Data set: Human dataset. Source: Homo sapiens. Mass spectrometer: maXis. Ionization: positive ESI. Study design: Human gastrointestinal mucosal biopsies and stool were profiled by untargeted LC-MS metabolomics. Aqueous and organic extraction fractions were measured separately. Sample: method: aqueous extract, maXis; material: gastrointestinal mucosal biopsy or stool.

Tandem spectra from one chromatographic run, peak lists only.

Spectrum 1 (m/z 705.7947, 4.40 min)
110.0653 146
129.1000 999
141.0652 127
157.1310 125
185.0913 135
196.1160 125
200.1385 135
213.0848 151
215.1434 129
230.1481 132
240.1331 221
241.0742 160
244.1306 142
247.0786 138
313.1492 125
359.2004 138
484.2199 122
531.1950 131
569.2567 223
571.2716 175
644.0133 349
645.0211 123

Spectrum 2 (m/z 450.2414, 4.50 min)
127.0877 336
129.0981 145
132.0808 135
135.0085 139
143.0817 145
171.0953 139
171.1135 145
231.9886 137
233.0690 162
313.2597 149
323.2231 175
341.2328 154
359.2350 206
371.1574 154
377.1382 141
388.8317 139
397.1604 137
405.6535 137
447.2409 195
447.7301 328
448.2295 147
450.2423 999

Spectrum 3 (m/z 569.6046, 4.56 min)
110.0716 424
120.0795 130
136.0737 408
152.0811 126
166.0595 168
167.0929 151
174.0881 184
183.1104 148
185.0923 138
192.0993 268
225.0947 183
229.1171 249
235.1198 301
237.1221 999
238.1212 249
257.1437 161
265.1177 310
285.1301 219
432.1938 139
441.1969 177
446.2123 146
497.2063 136

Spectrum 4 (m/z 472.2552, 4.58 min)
97.9679 75
144.0765 74
159.0863 76
184.9487 83
213.9037 76
231.0951 94
281.2098 74
284.1410 74
309.9256 96
322.2313 77
330.9133 80
360.1552 83
385.6514 93
396.8549 81
398.8557 87
409.1884 88
409.4743 76
416.7434 94
441.1803 76
447.1781 79
469.7564 93
472.2558 999

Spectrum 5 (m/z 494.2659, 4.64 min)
66.9614 104
135.0015 135
167.0916 114
179.1646 110
184.0485 120
185.0884 135
188.1017 105
221.1299 114
245.1065 120
261.1328 112
272.0113 105
272.1459 114
298.1342 112
323.0356 115
393.7406 120
394.3688 125
398.3509 120
430.7210 107
491.2602 178
492.2770 160
492.7653 254
494.2686 999

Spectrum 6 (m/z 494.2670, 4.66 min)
129.1013 154
144.0727 108
157.1590 92
157.9984 91
172.0989 91
186.0899 108
204.9240 92
221.1329 112
225.9115 99
244.1012 91
251.1602 107
317.9903 95
322.2098 94
355.8359 108
356.7863 114
381.6517 118
392.1783 118
474.7878 92
491.2567 138
491.7691 145
492.2574 91
494.2667 999

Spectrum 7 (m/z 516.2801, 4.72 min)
120.0791 46
127.0876 46
184.1376 50
185.9813 57
187.0087 47
196.0813 47
201.1151 52
226.1571 61
306.9893 46
318.9564 58
339.0762 49
365.9456 47
367.2031 48
381.1853 47
392.6790 49
406.6599 53
438.4380 48
479.8534 53
513.2742 47
513.7695 115
514.2711 56
516.2816 999

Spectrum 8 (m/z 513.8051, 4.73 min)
81.8725 553
97.9560 466
115.0834 460
143.0830 520
144.0774 999
177.1086 460
190.9869 460
201.0889 480
226.1498 453
233.0688 553
248.0850 466
286.1573 520
306.1461 453
328.1746 440
331.1775 453
344.1512 446
348.6828 506
353.9281 453
415.1967 480
437.4925 466
450.8726 453
467.2119 639

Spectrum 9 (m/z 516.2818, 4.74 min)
103.0555 105
120.0808 153
129.1046 150
159.0926 143
174.0522 93
189.1185 131
238.1277 100
242.1834 93
280.9695 106
297.1523 93
311.9714 111
355.2042 95
375.2173 93
387.2007 109
389.8841 93
440.4950 98
456.8851 96
472.7131 103
488.7314 93
492.6948 96
513.7675 105
516.2812 999

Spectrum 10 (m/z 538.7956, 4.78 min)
104.0518 239
110.0735 149
114.0652 94
120.0794 271
141.0974 94
181.0924 114
206.0970 147
227.1548 122
248.1608 376
251.1202 349
252.1251 94
279.1120 142
287.1718 98
309.8836 91
318.1644 146
389.2124 99
416.9182 95
446.2561 152
472.7564 136
473.2542 112
537.2661 90
538.7964 999

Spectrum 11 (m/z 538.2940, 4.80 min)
120.0816 166
173.1371 75
230.1452 80
233.1654 97
248.1541 60
251.1182 171
252.1278 71
253.1207 57
276.0193 65
279.1118 94
281.0230 61
282.1400 70
333.9033 54
352.9474 71
445.4294 63
446.2599 119
454.9941 71
457.2213 57
458.2603 58
462.3937 58
535.8079 70
538.2946 999

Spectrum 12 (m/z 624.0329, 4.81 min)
289.9407 10
331.9528 20
351.9573 13
393.9698 46
413.9764 16
415.9719 22
455.9869 31
457.9808 11
475.9958 33
477.9895 54
540.0065 127
541.0039 17
558.0162 57
622.0286 999
624.0342 27

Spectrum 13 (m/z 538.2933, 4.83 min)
120.0835 136
124.0812 173
129.1012 133
130.0882 114
133.0844 146
177.1072 93
181.0962 128
201.1193 126
217.0764 93
239.9369 97
251.1193 235
252.1217 149
253.1150 104
256.1335 93
286.1339 94
300.1565 98
326.0006 94
365.4395 96
432.4370 101
465.7592 109
531.8959 97
538.2949 999

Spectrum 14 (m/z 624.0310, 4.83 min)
269.9328 11
331.9538 16
351.9586 13
393.9688 37
413.9768 23
415.9711 23
455.9869 26
457.9857 10
475.9916 44
477.9897 43
478.9894 13
540.0049 144
541.0076 24
558.0149 38
559.0173 12
622.0287 999
624.0363 32

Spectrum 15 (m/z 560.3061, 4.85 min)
129.0999 99
133.0843 75
144.0823 102
166.0642 72
185.0922 72
188.0689 195
189.0736 94
220.0996 67
237.1322 221
248.1415 75
262.9400 67
336.9276 73
352.9773 70
396.4110 71
400.2361 71
405.2446 67
431.5064 81
451.2661 71
545.8763 72
557.2842 81
557.8029 67
560.3066 999

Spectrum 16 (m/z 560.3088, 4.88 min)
110.0686 105
120.0465 95
129.1031 144
133.0925 105
144.0741 90
146.0579 118
159.0960 150
177.1061 211
186.1253 90
187.1001 150
188.0706 215
201.1188 148
217.1147 89
237.1349 232
287.1786 91
323.2004 89
350.2143 117
404.8363 113
426.1735 97
463.8672 95
517.6266 93
560.3066 999

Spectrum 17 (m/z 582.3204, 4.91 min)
120.0771 45
129.1015 61
133.0847 41
144.0760 70
173.1240 56
188.1081 48
284.1780 50
349.3784 43
370.1497 50
381.3333 45
415.6960 41
435.3932 52
443.4366 51
455.6865 50
477.9506 43
486.9074 43
519.1672 50
523.7693 55
531.7402 46
549.8499 45
576.7343 51
582.3202 999

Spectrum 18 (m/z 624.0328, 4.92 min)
331.9522 18
351.9623 15
353.9605 16
393.9711 32
413.9750 29
415.9709 19
455.9868 28
475.9927 31
477.9884 44
478.9852 10
540.0056 130
541.0090 17
558.0150 46
622.0283 999
624.0300 23

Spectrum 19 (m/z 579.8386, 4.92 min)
101.0711 638
131.0717 601
136.0886 620
144.0806 712
166.1053 601
173.1293 592
183.1075 629
193.1080 629
200.1404 592
226.1212 647
227.1788 601
328.2001 629
329.7885 675
351.0022 675
357.1966 684
383.1915 675
406.8650 629
423.3433 629
438.1785 999
467.2166 833
485.2926 694
494.0035 620

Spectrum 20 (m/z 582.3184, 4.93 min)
102.0659 87
110.0707 159
133.0843 117
155.0957 166
183.1102 124
257.1368 98
346.8570 82
369.8090 79
370.8661 79
416.8004 81
418.0569 79
419.7148 91
431.0312 85
432.8843 80
454.7268 85
461.2347 96
473.6830 91
482.8798 95
500.2826 81
503.2204 124
579.8152 191
582.3196 999

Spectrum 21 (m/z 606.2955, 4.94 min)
120.0784 70
132.0991 47
136.0790 69
172.1168 52
187.0034 46
201.1243 46
207.1868 52
235.1133 85
254.1531 57
282.1284 49
294.9061 48
311.2094 81
352.0769 49
358.1563 54
367.9169 49
388.7336 60
422.7006 52
498.2281 51
506.9328 54
530.4193 46
534.5847 58
604.3325 999

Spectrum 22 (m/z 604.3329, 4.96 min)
110.0702 100
129.1045 45
133.0860 58
136.0728 60
151.0961 49
173.1225 43
237.1185 60
278.1445 45
321.2213 47
349.6836 43
383.1845 51
407.4273 47
409.4599 45
425.0772 43
435.2079 45
436.7107 48
452.0359 76
497.2173 45
557.3140 45
570.1194 46
601.8336 63
604.3323 999

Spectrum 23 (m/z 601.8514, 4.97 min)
110.0715 496
129.0995 795
133.0861 890
141.0762 518
166.0896 999
169.9362 445
199.1055 591
211.1243 452
222.1346 445
265.1201 467
267.1070 481
267.2664 518
281.1966 467
312.1125 474
327.8541 460
336.9543 627
345.0765 496
346.1865 518
433.8415 452
441.9919 481
475.8818 496
490.1230 481

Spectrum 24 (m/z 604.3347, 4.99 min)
110.0671 215
112.0885 87
129.0983 163
197.1335 101
201.1186 93
226.1540 115
272.8623 90
274.1295 93
310.9532 95
314.0245 93
319.1379 92
334.2016 91
338.2085 108
352.1328 88
378.3736 91
433.8413 100
444.9549 90
473.4984 92
543.9342 97
547.2068 92
589.6724 101
604.3328 999

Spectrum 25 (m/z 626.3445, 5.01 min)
110.0707 68
129.0652 65
133.0858 79
136.0727 54
144.0754 54
331.9561 85
332.0040 48
336.1400 48
345.0209 47
350.9425 55
394.9794 128
478.9899 60
541.0035 76
542.0190 52
544.2498 53
559.0217 78
603.8199 59
622.0349 73
623.0327 620
623.8674 65
624.0367 278
626.3448 999

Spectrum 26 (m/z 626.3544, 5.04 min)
110.0705 118
129.0630 61
133.0850 80
146.0903 63
173.1293 68
177.1139 122
185.0869 93
265.1597 70
290.9243 101
310.9497 74
331.9539 71
333.9560 71
393.9682 139
394.9760 70
457.0070 73
458.9942 67
478.9995 84
541.0164 182
622.0383 95
623.0317 999
624.0347 401
626.3465 778

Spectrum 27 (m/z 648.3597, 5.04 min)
120.0836 54
129.1015 101
155.0829 56
171.1135 83
206.1054 58
207.1184 54
244.1345 57
251.1563 63
308.1485 60
319.1842 58
335.1994 55
346.1125 57
361.2478 67
399.1103 54
407.9215 62
537.5016 55
596.1129 60
619.5760 63
640.1491 61
645.3448 87
646.3425 58
648.3623 999

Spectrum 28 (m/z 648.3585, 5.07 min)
102.0558 58
120.0783 62
129.1052 63
173.1326 90
207.1123 70
222.1523 74
226.1526 65
250.1206 59
325.6811 65
326.1122 62
432.9216 60
452.1374 69
458.2774 68
493.9459 72
501.1910 64
549.7611 64
569.3186 64
577.1931 90
608.3668 59
645.3865 62
645.8425 59
648.3558 999

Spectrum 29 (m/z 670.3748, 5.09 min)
144.0762 72
159.0990 90
166.0877 65
167.0403 68
218.0952 65
226.1548 78
243.1446 71
312.6717 65
366.2048 68
399.8700 65
412.9453 66
417.8575 78
441.1846 80
472.0903 69
507.8921 70
569.2072 83
569.9101 74
601.3820 69
622.0212 89
623.0058 83
667.3722 89
670.3718 999

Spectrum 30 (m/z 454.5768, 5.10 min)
133.9906 381
138.0305 418
142.0589 406
147.0430 388
149.0140 406
152.0565 424
160.0440 436
174.0680 418
196.0880 418
207.0504 696
213.0110 418
213.0906 412
218.0963 478
235.1136 388
254.1023 454
262.1180 406
267.8100 436
279.9397 448
364.3030 388
423.2326 430
448.2440 442
452.9029 999

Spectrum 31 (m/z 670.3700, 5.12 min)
110.0667 163
133.0854 215
136.0739 153
156.0726 150
161.1083 93
166.0936 103
187.1053 93
249.1302 96
303.1277 92
309.1975 107
327.1893 93
476.2136 112
486.9777 92
499.8554 112
511.2142 95
549.8966 97
573.8416 95
617.2845 122
622.0184 103
623.0176 112
667.3696 111
670.3772 999

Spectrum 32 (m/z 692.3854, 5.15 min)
120.0807 118
129.1017 115
133.0860 82
144.0785 159
159.0861 96
264.9482 76
287.1448 81
334.1689 101
393.9620 76
400.2043 82
414.0339 82
426.2227 76
438.9468 76
446.2278 80
469.3397 78
540.0073 108
578.3124 81
580.2620 117
602.0222 143
635.8959 82
689.8708 101
692.3851 999

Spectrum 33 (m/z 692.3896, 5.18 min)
110.0687 164
129.0991 174
130.1005 141
133.0861 214
173.1309 152
177.1129 204
188.1100 137
191.1135 139
221.1330 152
226.1549 204
252.1359 135
346.4086 141
357.2303 162
373.1307 148
421.8539 137
430.2010 147
482.1540 137
517.5222 139
602.0338 148
640.9900 139
689.3763 179
692.3862 999

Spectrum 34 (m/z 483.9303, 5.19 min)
133.0857 187
138.0349 132
144.0760 140
177.1203 136
177.9758 136
189.0426 245
211.1069 126
233.1054 124
235.1050 132
240.1127 273
259.0915 136
276.9706 136
288.2182 120
324.3785 132
325.8965 124
357.1588 130
365.6808 146
390.3047 142
429.9946 132
481.9228 325
482.2541 999
483.9269 501

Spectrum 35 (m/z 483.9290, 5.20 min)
98.9850 130
159.0937 130
161.0350 118
163.0278 173
166.0851 118
177.1117 165
208.0869 125
219.0946 122
222.9599 124
251.1272 153
277.0929 151
301.8884 130
304.9496 125
328.9901 124
344.1490 132
365.9306 120
376.2010 132
451.4605 124
467.2421 166
481.9241 335
482.2595 299
483.9276 999

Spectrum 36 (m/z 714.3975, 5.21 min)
120.0814 130
126.0532 185
129.1057 149
136.0750 157
146.0888 106
199.1421 115
311.1819 105
324.1349 105
399.2971 112
427.7070 108
502.1182 105
515.2294 103
550.0924 106
553.2977 111
572.0692 108
574.2943 191
588.6628 106
622.0306 108
668.6169 105
671.8217 109
680.9885 109
714.3980 999

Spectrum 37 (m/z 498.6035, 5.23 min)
110.0664 136
133.0867 125
145.0155 150
163.0262 98
190.9501 101
196.0800 97
218.1039 109
221.8053 103
257.0612 98
277.0995 198
299.0560 95
353.1904 100
362.9404 110
366.8486 110
369.4568 104
375.1864 97
391.1937 136
436.2156 111
474.2071 98
496.6023 277
496.9335 195
498.6063 999

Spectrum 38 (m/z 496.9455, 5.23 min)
131.0625 485
139.0599 536
140.0301 492
144.0297 500
144.0744 932
159.0484 500
198.0846 485
209.0789 500
210.1075 573
226.1629 514
233.0687 999
242.0997 500
257.0612 507
277.0927 631
292.1339 500
293.1451 500
302.0993 492
321.9563 529
343.8389 514
397.2237 536
416.8327 573
487.7550 543

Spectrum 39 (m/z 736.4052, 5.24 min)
110.0702 264
128.8301 146
130.0824 144
153.0668 171
167.0916 210
172.1094 150
184.1133 178
195.1015 199
403.1968 163
408.2249 150
512.2294 169
519.5842 148
566.9585 148
568.7932 154
569.2687 146
586.8098 146
603.8539 169
637.2642 148
644.0042 229
705.3948 176
720.1820 154
736.4143 999

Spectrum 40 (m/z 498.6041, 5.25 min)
133.0879 372
144.0703 225
152.0638 248
166.0895 389
177.1093 409
210.1046 231
225.1285 258
233.0766 318
250.9521 231
263.9351 255
277.0887 305
284.1375 295
342.8541 228
395.4683 265
396.8786 245
399.7424 228
402.8921 235
411.8942 265
466.4809 228
496.6060 560
496.9222 597
498.6013 999

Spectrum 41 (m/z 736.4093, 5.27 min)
110.0710 461
132.0075 230
133.0855 302
166.0898 200
191.0199 203
195.0883 293
224.0935 269
322.1555 212
376.3900 200
407.3666 218
481.0706 221
487.0739 206
491.5291 230
506.2963 236
515.2516 203
558.3194 224
604.3723 206
612.5018 209
632.7628 221
644.0089 251
728.3606 206
736.4124 999

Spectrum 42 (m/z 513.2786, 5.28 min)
129.1009 177
133.0889 160
137.0675 143
139.0341 176
166.0862 119
186.0411 135
189.0487 141
206.9662 114
233.0689 123
248.0882 116
277.0973 138
333.8887 135
356.1176 126
368.3062 133
382.0680 116
435.2186 140
475.6905 150
486.2135 121
503.9188 118
511.2730 261
511.6093 665
513.2763 999

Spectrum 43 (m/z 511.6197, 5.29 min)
117.0905 447
130.0483 454
133.0905 999
135.0270 517
146.0940 468
166.0843 447
174.9355 447
233.0636 670
257.9490 482
267.8815 496
273.1286 740
321.1174 810
327.9404 447
356.7940 496
362.9177 489
375.9809 482
381.8502 489
400.1246 468
447.5362 552
496.6006 727
499.1967 454
502.9880 545

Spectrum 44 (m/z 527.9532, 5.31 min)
110.0745 186
111.0437 178
153.1038 178
174.0680 186
177.1131 173
226.0762 178
227.1038 323
249.1175 178
284.1276 196
288.1608 173
306.9163 186
328.1560 193
334.8131 208
359.1966 178
375.0516 178
387.9234 173
446.1816 178
483.9299 186
503.6802 178
525.9575 714
526.2842 740
527.9558 999

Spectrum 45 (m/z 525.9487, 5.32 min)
128.0925 307
137.0628 344
138.0315 381
144.0815 739
155.0951 372
166.0906 599
186.9707 311
193.9885 302
196.0850 506
233.0641 572
234.0723 330
238.1768 349
253.1735 335
269.1535 330
358.9446 325
389.0711 311
437.2291 390
452.0061 330
457.2639 311
520.8099 321
523.9258 339
525.9464 999

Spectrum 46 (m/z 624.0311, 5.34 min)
289.9428 16
331.9540 18
333.9508 11
351.9595 18
373.9644 13
393.9678 30
413.9746 21
415.9731 17
455.9867 25
457.9835 11
475.9937 19
477.9898 47
478.9876 11
540.0070 133
541.0097 16
558.0165 45
622.0294 999
624.0363 30

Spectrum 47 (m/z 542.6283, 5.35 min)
115.0749 116
133.0891 146
138.0338 111
144.0768 212
187.1095 111
196.0842 111
204.0675 111
210.1220 110
233.0724 155
262.1116 104
271.1325 111
330.9605 108
335.3961 105
349.7542 107
447.8985 105
485.2355 117
489.5810 110
491.2603 111
540.5413 107
540.6227 504
540.9584 437
542.6309 999

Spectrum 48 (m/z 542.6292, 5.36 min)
122.0632 65
133.0848 175
144.0784 62
148.0413 62
174.0711 62
177.1145 91
199.1056 61
200.0981 70
218.0974 59
233.0636 92
306.1532 64
317.0011 60
342.8801 64
363.3577 60
402.9243 70
451.7692 61
505.2761 61
526.2928 100
540.5093 78
540.6246 203
540.9657 157
542.6275 999

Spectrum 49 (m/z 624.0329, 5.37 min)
289.9393 11
331.9511 19
351.9580 12
393.9694 30
413.9785 21
415.9688 20
455.9879 34
475.9903 37
477.9875 45
496.0114 11
540.0060 130
541.0126 16
558.0178 46
622.0293 999
624.0307 29

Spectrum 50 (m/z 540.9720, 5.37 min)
102.0638 637
120.0807 922
133.0846 999
133.1097 586
165.0757 680
166.0868 844
177.1117 948
227.0828 594
229.0996 620
233.0386 612
251.0815 732
262.1090 603
314.8079 689
356.9595 663
415.0956 569
417.2068 594
438.2272 672
481.2804 724
523.2754 758
525.9458 620
537.2891 620

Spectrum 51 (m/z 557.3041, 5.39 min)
112.9688 79
120.0486 89
133.0878 104
159.0986 107
166.0907 95
177.1095 152
199.0858 111
201.1230 117
202.9856 83
223.1530 83
253.1131 125
277.0941 107
360.6990 87
376.8728 85
382.2196 79
390.1906 107
453.0686 91
477.9546 89
540.9566 92
555.2942 484
555.6356 320
557.3036 999

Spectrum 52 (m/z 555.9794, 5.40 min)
120.0797 934
125.0792 336
133.0847 999
137.0628 384
144.0774 541
157.1299 454
177.1111 741
191.1382 301
201.1192 305
227.0797 301
243.1258 353
253.1576 349
262.1276 349
295.1919 323
305.1594 314
392.9434 310
393.2099 384
437.2369 397
462.2095 336
476.8544 397
489.0525 331
555.9755 310

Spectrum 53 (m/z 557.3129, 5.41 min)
102.0681 159
104.0540 82
120.0808 124
124.0792 147
133.0851 247
144.0744 144
146.0939 158
149.0869 94
155.0926 86
166.0871 215
177.1117 226
178.1157 115
221.1488 100
265.1685 121
287.1434 129
357.1926 109
437.2381 150
480.2486 86
525.2762 209
555.3035 257
555.3562 93
557.3077 999

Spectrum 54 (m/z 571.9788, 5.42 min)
129.0991 96
166.0900 75
174.0680 103
177.1116 133
196.0841 61
207.0550 65
210.1143 122
221.1411 107
226.1570 95
233.0643 64
254.9500 74
257.1570 77
322.1563 94
350.2221 116
427.9295 65
437.3969 64
555.3102 100
555.4641 64
555.6376 65
569.9722 278
570.3087 195
571.9778 999

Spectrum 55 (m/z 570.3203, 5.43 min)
104.0519 317
133.0857 329
140.0238 244
143.1140 225
144.0777 366
155.1025 219
166.0926 225
168.1068 259
177.1098 594
188.0986 219
195.1600 222
221.1369 423
226.1480 329
233.0677 241
240.1065 250
285.1954 222
299.2006 231
305.1451 338
317.3626 228
512.2835 222
525.2906 305
570.3137 999

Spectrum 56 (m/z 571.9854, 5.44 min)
110.0743 183
129.1024 168
133.0854 387
144.0771 382
166.0879 178
177.1129 495
185.0959 150
212.1087 135
223.1519 124
237.1410 171
251.0816 170
355.8625 149
356.1441 124
393.1988 124
439.2305 167
463.2672 129
503.2695 142
555.2954 145
569.3030 229
569.9718 294
570.3131 375
571.9783 999

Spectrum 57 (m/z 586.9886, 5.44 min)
129.0992 58
133.0858 202
136.0860 64
144.0778 144
160.0425 64
161.0457 66
169.0915 59
177.1138 174
188.1002 222
217.0853 66
366.6620 60
387.9610 64
404.7121 63
417.9145 68
524.8466 64
568.0967 66
572.2990 60
583.7912 68
584.6508 139
584.9940 166
585.3186 179
586.9926 999

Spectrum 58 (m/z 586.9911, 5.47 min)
133.0870 279
140.0896 78
144.0751 156
146.0941 144
155.0836 124
177.1137 138
188.0991 140
189.0419 79
193.0886 85
195.0849 119
217.0911 89
234.0666 86
262.1180 110
357.9980 82
385.9564 87
387.9334 81
465.0551 78
475.9727 81
584.6448 183
584.9780 206
585.3091 214
586.9891 999

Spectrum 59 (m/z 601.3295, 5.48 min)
110.0718 90
120.0465 82
132.0830 78
174.0811 78
177.1108 138
188.0990 111
199.1089 75
249.0641 80
259.0815 90
277.0911 113
339.9235 76
390.6704 81
415.8460 78
419.1969 80
436.3071 77
446.7913 83
486.7755 87
584.6589 79
594.3210 76
599.3188 266
599.6580 137
601.3328 999

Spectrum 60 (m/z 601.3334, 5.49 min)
102.0678 94
110.0699 131
111.0437 179
129.0993 119
133.0853 227
144.0764 166
174.0746 95
175.0926 146
177.1113 169
210.1087 137
221.1371 138
251.0866 105
297.9850 112
321.2079 115
321.3780 96
375.1988 119
423.3798 105
494.2951 98
584.9454 105
599.3332 431
599.6688 139
601.3307 999

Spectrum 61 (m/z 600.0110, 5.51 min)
102.0670 454
124.0760 310
129.1021 466
133.0880 999
139.0340 215
144.0770 401
153.0791 221
161.0602 256
166.0925 398
167.0808 242
177.1103 230
205.0694 212
222.1408 307
232.1234 212
277.0908 501
393.2117 259
404.3075 218
428.2340 212
437.2448 271
523.2242 233
572.3212 230
591.5729 224

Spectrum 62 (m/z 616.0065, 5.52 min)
124.0812 90
133.0832 153
135.1033 67
144.0758 114
166.0891 294
177.1082 83
196.0841 71
207.1133 75
233.0733 84
239.1526 75
323.0643 64
349.1700 71
370.9464 67
378.2032 66
383.2126 63
409.0355 67
425.2165 64
437.2171 69
614.0000 252
614.3382 445
616.0038 999

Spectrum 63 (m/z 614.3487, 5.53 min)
117.0970 195
119.0498 185
129.0954 198
133.0843 470
144.0746 215
146.0888 187
149.0844 198
157.0867 242
166.0872 999
177.1112 480
178.1222 195
187.1122 206
188.1021 242
204.7674 220
221.1355 280
349.1774 225
460.6790 206
481.2687 299
499.2857 204
502.2117 209
525.2883 263
584.7819 187
